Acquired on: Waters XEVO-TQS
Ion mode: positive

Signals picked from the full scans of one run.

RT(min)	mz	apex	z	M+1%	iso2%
7.13	58.817	4.7e7	-	-	-
7.13	59.137	4.4e7	-	-	-
7.15	58.881	4.6e7	-	-	-
7.15	59.201	4.4e7	-	-	-
7.24	58.753	4.7e7	-	-	-
7.25	58.561	2.5e7	-	-	-
7.32	59.329	3.2e7	-	-	-
7.37	58.689	3.9e7	-	-	-
7.39	135.539	3.1e7	-	-	-
7.40	135.859	5.7e7	-	-	-
7.40	136.051	5.6e7	-	-	-
7.40	135.923	5.5e7	-	-	-
7.40	135.987	5.4e7	-	-	-
7.40	135.731	5.3e7	-	-	-
7.40	136.115	5.2e7	-	-	-
7.40	135.667	4.7e7	-	-	-
7.40	136.243	4.7e7	-	-	-
7.40	136.371	3.8e7	-	-	-
7.40	136.435	2.2e7	-	-	-
7.44	59.009	5.1e7	-	-	-
7.44	59.073	4.9e7	-	-	-
7.44	59.265	3.9e7	-	-	-
7.44	268.091	2.0e7	-	-	-
7.44	267.835	2.0e7	-	-	-
7.45	136.179	5.3e7	-	-	-
7.45	135.795	5.2e7	-	-	-
7.45	136.307	4.6e7	-	-	-
7.45	135.603	4.1e7	-	-	-
8.56	95.065	2.6e7	-	-	-
8.56	81.232	2.2e7	-	-	-
8.57	94.873	2.3e7	-	-	-
8.61	276.672	3.8e7	-	-	-
8.62	80.720	2.1e7	-	-	-
8.64	293.832	1.9e7	-	-	-
8.66	293.128	8.6e7	-	-	-
8.66	293.192	8.4e7	-	-	-
8.66	293.064	8.2e7	-	-	-
8.66	293.384	7.5e7	-	-	-
8.66	293.448	7.3e7	-	-	-
8.66	292.744	6.2e7	-	-	-
8.66	293.512	6.1e7	-	-	-
8.66	293.576	4.5e7	-	-	-
8.66	293.640	2.9e7	-	-	-
8.66	277.632	2.6e7	-	-	-
8.66	293.768	2.4e7	-	-	-
8.66	294.152	2.3e7	-	-	-
8.66	294.280	2.0e7	-	-	-
8.66	294.088	2.0e7	-	-	-
8.66	153.021	1.9e7	-	-	-
8.67	276.736	4.7e7	-	-	-
8.67	293.704	2.7e7	-	-	-
8.71	293.320	8.5e7	-	-	-
8.71	95.001	2.6e7	-	-	-
8.71	94.937	2.6e7	-	-	-
8.72	293.256	8.4e7	-	-	-
8.72	293.000	7.9e7	-	-	-
8.72	292.936	7.7e7	-	-	-
8.72	292.872	7.0e7	-	-	-
8.72	277.376	7.0e7	-	-	-
8.72	277.056	6.7e7	-	-	-
8.72	294.344	2.1e7	-	-	-
8.77	292.808	6.5e7	-	-	-
8.77	276.800	5.3e7	-	-	-
8.77	277.696	2.6e7	-	-	-
8.77	81.040	2.6e7	-	-	-
8.77	81.168	2.4e7	-	-	-
8.77	83.153	2.1e7	-	-	-
8.77	80.784	2.1e7	-	-	-
8.77	94.681	2.0e7	-	-	-
8.79	294.216	2.1e7	-	-	-
8.81	277.120	6.6e7	-	-	-
8.81	277.312	6.4e7	-	-	-
8.81	276.928	6.0e7	-	-	-
8.81	80.912	2.3e7	-	-	-
8.81	80.848	2.3e7	-	-	-
8.82	277.568	4.1e7	-	-	-
8.82	240.109	2.0e7	-	-	-
8.82	240.301	2.0e7	-	-	-
8.84	240.173	1.9e7	-	-	-
8.87	94.745	2.3e7	-	-	-
8.91	294.024	2.0e7	-	-	-
8.92	292.680	5.0e7	-	-	-
8.94	82.833	2.0e7	-	-	-
8.99	277.184	6.5e7	-	-	-
8.99	277.504	5.1e7	-	-	-
9.01	277.248	7.2e7	-	-	-
9.01	276.992	6.2e7	-	-	-
9.01	276.864	5.7e7	-	-	-
9.06	95.129	2.6e7	-	-	-
9.07	278.977	2.9e7	-	-	-
9.17	282.371	2.2e7	-	-	-
9.22	95.257	2.4e7	-	-	-
9.26	277.440	5.9e7	-	-	-
9.29	81.104	2.5e7	-	-	-
9.31	281.986	2.1e7	-	-	-
9.32	282.050	2.1e7	-	-	-
9.36	95.193	2.5e7	-	-	-
9.36	282.307	2.2e7	-	-	-
9.44	95.321	2.0e7	-	-	-
9.47	94.809	2.4e7	-	-	-
